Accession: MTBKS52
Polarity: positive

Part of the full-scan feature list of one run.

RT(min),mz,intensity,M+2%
15.29,589.252,2.2e1,-
15.29,660.644,2.2e1,-
15.29,676.664,1.8e1,-
15.29,201.987,1.1e1,-
15.29,679.707,8.6e0,-
15.30,606.598,3.1e1,-
15.30,617.591,1.7e1,-
15.30,521.479,1.6e1,-
15.30,507.483,1.0e1,-
15.30,371.283,9.1e0,-
15.31,550.543,3.6e1,-
15.31,453.793,3.1e1,-
15.31,484.488,1.9e1,-
15.31,244.892,1.8e1,-
15.31,661.649,1.6e1,-
15.31,629.575,1.4e1,-
15.31,622.640,3.1e1,-
15.31,602.569,2.9e1,-
15.31,371.113,2.1e1,-
15.31,568.204,2.0e1,-
15.31,628.592,1.9e1,-
15.31,286.916,1.7e1,-
15.31,583.610,1.4e1,-
15.31,111.806,8.9e0,-
15.32,101.012,3.4e1,-
15.32,594.596,3.3e1,-
15.32,603.568,1.9e1,-
15.32,688.686,1.7e1,-
15.32,511.516,1.5e1,-
15.32,541.560,1.4e1,-
15.32,659.642,1.4e1,-
15.32,113.519,1.3e1,-
15.32,653.695,1.2e1,-
15.32,163.997,8.6e0,-
15.33,101.510,4.0e1,-
15.33,508.492,3.0e1,-
15.33,595.604,2.4e1,-
15.33,494.823,2.3e1,-
15.33,794.574,2.1e1,-
15.33,660.657,2.0e1,-
15.33,158.968,1.9e1,-
15.33,109.522,1.2e1,-
15.33,247.883,1.1e1,-
15.34,284.922,3.4e1,-
15.34,588.550,2.9e1,-
15.34,646.635,2.8e1,-
15.34,256.916,2.0e1,-
15.35,114.018,3.4e1,-
15.35,496.483,3.1e1,-
15.35,313.912,2.4e1,-
15.35,481.331,2.0e1,-
15.35,633.618,1.7e1,-
15.35,167.993,1.4e1,-
15.35,513.536,1.2e1,-
15.36,551.546,2.7e1,-
15.36,117.966,2.4e1,-
15.36,800.553,2.2e1,-
15.36,156.995,1.9e1,-
15.36,142.994,4.5e1,-
15.36,608.622,3.7e1,-
15.36,606.595,3.5e1,-
15.36,634.633,3.4e1,-
15.36,560.532,2.8e1,-
15.36,664.668,2.0e1,-
15.36,528.561,1.4e1,-
15.36,700.676,1.3e1,-
15.37,538.548,4.6e1,-
15.37,562.543,4.6e1,-
15.37,313.284,3.5e1,-
15.37,146.986,3.4e1,-
15.37,560.523,3.1e1,-
15.37,549.513,1.7e1,-
15.37,217.109,1.0e1,-
15.38,622.634,4.3e1,-
15.38,616.587,3.7e1,-
15.38,113.969,3.4e1,-
15.38,624.653,2.6e1,-
15.38,302.909,1.3e1,-
15.38,492.476,1.3e1,-
15.38,570.601,1.3e1,-
15.38,545.504,1.0e1,-
15.39,592.579,4.0e1,-
15.39,574.539,3.0e1,-
15.39,638.668,2.4e1,-
15.39,486.513,8.5e0,-
15.40,540.551,3.9e1,-
15.40,554.575,3.8e1,-
15.40,799.543,3.4e1,-
15.40,607.610,2.7e1,-
15.40,659.635,1.4e1,-
15.40,111.280,1.4e1,-
15.41,507.282,3.9e1,-
15.41,630.600,3.0e1,-
15.41,676.672,2.0e1,-
15.41,511.503,1.9e1,-
15.41,137.971,1.9e1,-
15.41,649.659,1.8e1,-
15.41,113.517,1.2e1,-
15.42,624.644,3.3e1,-
15.42,609.612,2.4e1,-
15.42,339.345,1.1e1,-
15.42,245.888,3.7e1,-
15.42,648.643,3.6e1,-
15.42,546.511,2.8e1,-
15.42,117.961,2.3e1,-
15.42,633.630,2.0e1,-
15.42,690.703,1.9e1,-
15.42,518.473,1.7e1,-
15.42,583.615,1.4e1,-
15.42,457.355,1.3e1,-
15.43,576.550,4.3e1,-
15.43,596.609,3.7e1,-
15.43,575.542,2.3e1,-
15.43,494.812,2.2e1,-
15.43,506.483,2.1e1,-
15.43,652.690,2.1e1,-
15.43,490.438,1.4e1,-
15.43,719.716,1.1e1,-
15.43,131.535,9.1e0,-
15.44,534.511,4.2e1,-
15.44,658.629,2.8e1,-
15.44,619.613,2.2e1,-
15.44,156.996,2.0e1,-
15.44,702.689,1.8e1,-
15.44,533.385,9.0e0,-
15.45,550.542,4.9e1,-
15.45,604.589,4.1e1,-
15.45,606.607,3.9e1,-
15.45,636.651,3.1e1,-
15.45,546.502,2.9e1,-
15.45,623.638,1.9e1,-
15.45,704.701,1.5e1,-
15.45,516.468,1.3e1,-
15.46,549.532,1.9e1,-
15.46,521.503,1.6e1,-
15.46,569.602,1.4e1,-
15.46,645.639,1.3e1,-
15.46,109.521,9.1e0,-
15.46,501.536,9.1e0,-
15.47,313.266,3.8e1,-
15.47,650.660,3.7e1,-
15.47,602.565,3.5e1,-
15.47,539.559,2.5e1,-
15.47,642.610,1.9e1,-
15.47,584.621,1.8e1,-
15.47,478.443,1.7e1,-
15.47,185.991,1.1e1,-
15.47,482.477,2.3e1,-
15.47,651.650,2.3e1,-
15.47,480.455,2.1e1,-
15.47,657.621,1.7e1,-
15.47,513.518,9.1e0,-
15.47,246.881,8.1e0,-
15.48,580.589,4.8e1,-
15.48,593.595,3.6e1,-
15.48,496.494,3.4e1,-
15.48,648.654,3.2e1,-
15.48,525.520,2.3e1,-
15.48,678.681,2.1e1,-
15.48,484.497,2.0e1,-
15.48,468.462,1.7e1,-
15.48,271.279,1.4e1,-
15.49,536.525,4.8e1,-
15.49,574.536,3.7e1,-
15.49,284.917,3.2e1,-
15.49,600.555,2.1e1,-
15.49,595.601,2.0e1,-
15.49,563.541,2.0e1,-
15.49,795.536,1.5e1,-
15.49,167.993,1.4e1,-
15.49,684.644,1.2e1,-
15.49,927.272,1.2e1,-
15.49,102.132,1.2e1,-
15.50,577.566,2.9e1,-
15.50,546.512,2.8e1,-
15.50,113.967,2.1e1,-
15.50,286.905,1.8e1,-
15.50,672.642,1.6e1,-
15.50,167.989,1.4e1,-
15.51,241.890,2.3e1,-
15.51,617.590,2.3e1,-
15.51,158.968,2.2e1,-
15.51,555.572,1.9e1,-
15.51,140.964,1.7e1,-
15.51,783.566,1.6e1,-
15.51,228.200,1.3e1,-
15.51,613.557,1.2e1,-
15.52,540.550,4.6e1,-
15.52,508.493,3.6e1,-
15.52,568.579,3.6e1,-
15.52,138.983,2.7e1,-
15.52,507.271,2.1e1,-
15.52,519.481,1.3e1,-
15.52,526.429,1.0e1,-
15.53,223.996,4.7e1,-
15.53,548.523,3.9e1,-
15.53,605.588,2.7e1,-
15.53,631.592,2.2e1,-
15.53,649.653,2.1e1,-
15.53,670.638,2.1e1,-
